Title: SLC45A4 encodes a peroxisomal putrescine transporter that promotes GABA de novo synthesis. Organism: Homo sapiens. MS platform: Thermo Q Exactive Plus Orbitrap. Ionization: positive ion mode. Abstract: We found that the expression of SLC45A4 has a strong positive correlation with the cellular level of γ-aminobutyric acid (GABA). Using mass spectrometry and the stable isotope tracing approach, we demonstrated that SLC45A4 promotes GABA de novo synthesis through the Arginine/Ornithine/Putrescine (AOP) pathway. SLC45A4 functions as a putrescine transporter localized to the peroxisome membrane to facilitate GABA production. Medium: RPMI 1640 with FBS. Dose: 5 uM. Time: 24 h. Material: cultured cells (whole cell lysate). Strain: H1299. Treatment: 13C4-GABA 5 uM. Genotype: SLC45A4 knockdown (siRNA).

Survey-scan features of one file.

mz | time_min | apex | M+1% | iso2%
305.159 | 16.68 | 3.5e4 | - | -
85.042 | 16.73 | 4.1e4 | - | -
172.097 | 16.79 | 5.9e4 | - | -
85.042 | 16.83 | 4.6e4 | - | -
85.042 | 16.97 | 4.3e4 | - | -
85.042 | 17.01 | 4.5e4 | - | -
205.068 | 17.07 | 5.0e4 | - | -
85.042 | 17.09 | 4.6e4 | - | -
343.144 | 17.11 | 3.9e4 | - | -
324.216 | 17.13 | 1.0e5 | - | -
85.042 | 17.15 | 4.2e4 | - | -
152.128 | 17.17 | 7.2e4 | - | -
85.042 | 17.21 | 4.6e4 | - | -
330.263 | 17.22 | 6.3e4 | - | -
135.080 | 17.22 | 4.8e4 | - | -
189.073 | 17.25 | 9.2e4 | - | -
150.112 | 17.29 | 7.5e4 | - | -
185.117 | 17.31 | 3.3e4 | - | -
85.042 | 17.33 | 4.3e4 | - | -
130.086 | 17.36 | 6.3e4 | - | -
155.106 | 17.39 | 3.8e4 | - | -
198.149 | 17.39 | 3.1e4 | - | -
85.042 | 17.40 | 4.3e4 | - | -
85.042 | 17.48 | 4.6e4 | - | -
141.091 | 17.48 | 3.1e4 | - | -
144.063 | 17.50 | 4.1e4 | - | -
204.913 | 17.52 | 3.7e4 | - | -
368.945 | 17.52 | 3.6e4 | - | -
257.099 | 17.56 | 4.0e4 | - | -
164.920 | 17.58 | 1.9e5 | - | -
246.923 | 17.58 | 7.1e4 | - | -
85.042 | 17.59 | 4.0e4 | - | -
85.042 | 17.67 | 4.1e4 | - | -
225.109 | 17.72 | 3.1e4 | - | -
85.042 | 17.75 | 3.8e4 | - | -
85.042 | 17.80 | 3.9e4 | - | -
327.007 | 17.84 | 1.4e5 | - | -
264.253 | 17.84 | 1.2e5 | - | -
287.220 | 17.84 | 6.2e4 | - | -
304.248 | 17.84 | 1.1e5 | - | -
339.344 | 17.84 | 4.8e4 | - | -
268.915 | 17.85 | 7.4e4 | - | -
85.042 | 17.85 | 3.8e4 | - | -
372.065 | 17.85 | 3.5e4 | - | -
226.987 | 17.86 | 1.9e5 | - | -
210.956 | 17.86 | 1.3e5 | - | -
464.373 | 17.86 | 3.5e4 | - | -
338.341 | 17.86 | 1.7e5 | - | -
301.140 | 17.86 | 4.2e4 | - | -
437.345 | 17.86 | 3.3e4 | - | -
211.096 | 17.89 | 9.8e4 | - | -
199.169 | 17.89 | 7.0e4 | - | -
292.959 | 17.89 | 5.2e4 | - | -
436.341 | 17.90 | 1.1e5 | - | -
374.062 | 17.90 | 3.3e4 | - | -
477.368 | 17.90 | 3.1e4 | - | -
413.265 | 17.91 | 4.1e4 | - | -
247.226 | 17.92 | 1.0e5 | - | -
304.284 | 17.92 | 3.5e4 | - | -
396.394 | 17.92 | 5.1e4 | - | -
226.904 | 17.94 | 9.4e4 | - | -
210.149 | 17.94 | 3.2e4 | - | -
230.247 | 17.95 | 1.9e5 | 18 | -
256.154 | 17.95 | 8.5e4 | - | -
384.325 | 17.96 | 3.3e4 | - | -
292.284 | 17.96 | 5.1e4 | - | -
447.346 | 17.98 | 3.8e4 | - | -
182.117 | 18.00 | 7.9e4 | - | -
186.149 | 18.01 | 3.5e4 | - | -
184.133 | 18.01 | 3.2e4 | - | -
284.185 | 18.02 | 2.1e5 | - | -
332.951 | 18.02 | 3.8e4 | - | -
170.117 | 18.03 | 5.5e4 | - | -
238.180 | 18.03 | 3.1e4 | - | -
358.918 | 18.05 | 3.8e4 | - | -
332.894 | 18.05 | 3.1e4 | - | -
181.133 | 18.06 | 4.5e4 | - | -
294.938 | 18.06 | 4.3e4 | - | -
237.196 | 18.07 | 5.8e4 | - | -
721.505 | 18.08 | 3.5e4 | - | -
154.122 | 18.09 | 3.3e4 | - | -
250.949 | 18.10 | 2.2e5 | - | -
316.920 | 18.10 | 9.6e4 | - | -
326.377 | 18.10 | 4.3e4 | - | -
85.042 | 18.10 | 3.6e4 | - | -
402.882 | 18.12 | 4.3e4 | - | -
266.923 | 18.13 | 3.4e4 | - | -
85.042 | 18.13 | 3.3e4 | - | -
684.201 | 18.14 | 5.4e4 | 60 | 44
172.133 | 18.14 | 4.7e4 | - | -
332.330 | 18.14 | 4.1e4 | - | -
304.299 | 18.15 | 5.9e4 | - | -
296.918 | 18.16 | 1.4e5 | - | -
162.091 | 18.16 | 4.5e4 | - | -
156.138 | 18.16 | 1.2e5 | - | -
380.900 | 18.18 | 7.0e4 | - | -
759.220 | 18.18 | 4.0e4 | - | -
292.876 | 18.18 | 3.4e4 | - | -
244.263 | 18.19 | 5.0e4 | - | -
760.218 | 18.19 | 3.7e4 | - | -
284.331 | 18.20 | 3.9e4 | - | -
318.900 | 18.21 | 1.3e5 | - | -
758.220 | 18.21 | 5.8e4 | - | -
274.910 | 18.23 | 1.4e5 | - | -
698.254 | 18.25 | 3.3e4 | - | -
312.362 | 18.28 | 5.3e4 | - | -
526.882 | 18.28 | 3.6e4 | - | -
140.107 | 18.29 | 3.2e4 | - | -
214.253 | 18.34 | 3.3e4 | - | -
202.180 | 18.43 | 1.4e5 | - | -
116.126 | 18.47 | 4.7e4 | - | -
112.095 | 18.47 | 5.0e4 | - | -
98.097 | 18.51 | 3.1e4 | - | -
139.123 | 18.56 | 1.4e5 | - | -
156.149 | 18.58 | 4.2e4 | - | -
75.100 | 18.60 | 4.5e4 | - | -
113.107 | 18.62 | 2.7e5 | - | -
157.133 | 18.63 | 9.3e4 | - | -
285.188 | 18.71 | 3.6e4 | - | -
432.387 | 18.71 | 3.9e4 | - | -
416.373 | 18.74 | 8.5e4 | 28 | -
388.211 | 18.75 | 2.3e5 | - | -
322.185 | 18.75 | 2.2e5 | - | -
389.214 | 18.77 | 5.7e4 | - | -
262.165 | 18.78 | 4.4e4 | - | -
431.384 | 18.80 | 1.3e5 | - | -
158.190 | 18.82 | 5.5e4 | - | -
273.253 | 18.83 | 3.6e4 | - | -
323.189 | 18.83 | 3.4e4 | - | -
329.243 | 18.85 | 3.6e4 | - | -
176.164 | 18.93 | 3.2e4 | - | -
238.201 | 18.93 | 2.0e5 | - | -
149.013 | 18.94 | 3.9e4 | - | -
361.184 | 18.95 | 1.1e5 | - | -
336.310 | 18.95 | 6.2e4 | - | -
266.196 | 18.96 | 3.5e4 | - | -
230.916 | 19.01 | 4.6e4 | - | -
177.148 | 19.03 | 5.4e4 | - | -
229.199 | 19.06 | 3.4e4 | - | -
296.243 | 19.14 | 6.0e4 | - | -
184.889 | 19.15 | 1.6e5 | - | -
208.934 | 19.19 | 4.7e4 | - | -
163.907 | 19.19 | 3.1e4 | - | -
203.933 | 19.21 | 3.8e4 | - | -
168.138 | 19.21 | 3.2e4 | - | -
290.853 | 19.22 | 4.5e4 | - | -
358.200 | 19.24 | 3.5e4 | - | -
214.983 | 19.25 | 3.6e4 | - | -
339.345 | 19.27 | 3.6e4 | - | -
149.117 | 19.27 | 3.5e4 | - | -
244.190 | 19.30 | 9.6e4 | - | -
138.091 | 19.35 | 3.8e4 | - | -
182.190 | 19.37 | 3.3e4 | - | -
124.076 | 19.38 | 6.1e4 | - | -
162.907 | 19.39 | 2.3e5 | - | -
196.154 | 19.39 | 1.7e5 | - | -
266.175 | 19.41 | 3.3e4 | - | -
131.162 | 19.42 | 7.2e4 | - | -
144.174 | 19.43 | 1.0e5 | - | -
219.174 | 19.43 | 9.9e4 | - | -
224.881 | 19.50 | 9.0e4 | - | -
288.289 | 19.52 | 1.4e5 | 21 | -
81.045 | 19.56 | 9.3e4 | - | -
182.138 | 19.57 | 3.1e4 | - | -
267.195 | 19.80 | 3.5e4 | - | -
218.154 | 19.85 | 3.1e4 | - | -
532.160 | 19.94 | 3.1e4 | - | -
240.180 | 20.01 | 1.3e5 | - | -
247.884 | 20.04 | 1.0e5 | - | -
103.131 | 20.50 | 4.2e4 | - | -
116.107 | 20.63 | 1.6e5 | - | -
178.134 | 20.69 | 4.8e4 | - | -
116.144 | 20.75 | 4.5e4 | - | -
181.033 | 20.76 | 6.4e4 | - | -
269.866 | 20.77 | 6.3e4 | - | -
338.901 | 20.82 | 3.4e4 | - | -
205.918 | 20.84 | 3.1e4 | - | -
101.116 | 20.91 | 4.3e4 | - | -
133.076 | 20.97 | 7.6e4 | - | -
89.116 | 21.13 | 4.3e4 | - | -
277.921 | 21.25 | 3.1e4 | - | -
128.143 | 21.43 | 6.6e4 | - | -
73.077 | 21.52 | 1.0e5 | - | -
141.102 | 21.78 | 3.5e4 | - | -
